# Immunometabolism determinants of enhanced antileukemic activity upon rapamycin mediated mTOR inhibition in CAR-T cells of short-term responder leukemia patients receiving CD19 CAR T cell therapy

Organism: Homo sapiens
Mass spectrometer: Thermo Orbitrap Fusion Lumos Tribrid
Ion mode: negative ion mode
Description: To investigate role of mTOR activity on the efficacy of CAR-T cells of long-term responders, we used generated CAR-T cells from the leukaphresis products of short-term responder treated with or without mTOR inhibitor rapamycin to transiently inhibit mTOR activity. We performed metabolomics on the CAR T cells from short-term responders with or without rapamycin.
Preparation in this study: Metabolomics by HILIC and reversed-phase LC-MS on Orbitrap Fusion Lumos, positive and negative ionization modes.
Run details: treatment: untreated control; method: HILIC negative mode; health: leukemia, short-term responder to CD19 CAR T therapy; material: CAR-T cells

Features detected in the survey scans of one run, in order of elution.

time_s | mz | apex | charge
906 | 208.9842 | 4.9e4 | -
906 | 129.0306 | 4.8e4 | -
907 | 194.9465 | 2.2e5 | -
907 | 172.9579 | 2.0e5 | -
907 | 176.9360 | 1.4e5 | -
907 | 111.0088 | 1.4e5 | -
907 | 88.9881 | 1.0e5 | -
907 | 314.9056 | 9.5e4 | -
907 | 232.9247 | 9.2e4 | -
907 | 194.0386 | 8.6e4 | -
907 | 114.0276 | 4.8e4 | -
907 | 113.0214 | 4.6e4 | -
907 | 154.9474 | 4.6e4 | -
908 | 202.0788 | 5.0e4 | -
915 | 243.0062 | 4.9e4 | -
916 | 278.9873 | 5.6e4 | -
916 | 328.9842 | 4.8e4 | -
917 | 136.0516 | 5.7e5 | 1
917 | 134.0360 | 5.5e5 | -
917 | 99.0200 | 4.5e5 | 1
917 | 108.0203 | 4.3e5 | 1
917 | 90.0098 | 4.3e5 | -
917 | 121.0407 | 4.1e5 | 1
917 | 125.0356 | 4.1e5 | 1
917 | 86.0248 | 4.0e5 | -
917 | 111.0200 | 3.5e5 | 1
917 | 113.0357 | 3.2e5 | -
917 | 96.0091 | 3.1e5 | -
917 | 137.0356 | 3.0e5 | 1
917 | 116.0254 | 2.8e5 | -
917 | 131.0363 | 2.5e5 | -
917 | 119.0251 | 2.3e5 | -
917 | 140.0466 | 2.2e5 | -
917 | 120.0203 | 2.1e5 | -
917 | 152.0465 | 2.0e5 | -
917 | 164.0465 | 2.0e5 | 1
917 | 89.0145 | 1.7e5 | -
917 | 104.0255 | 1.7e5 | -
917 | 160.0516 | 1.7e5 | -
917 | 169.0618 | 1.6e5 | -
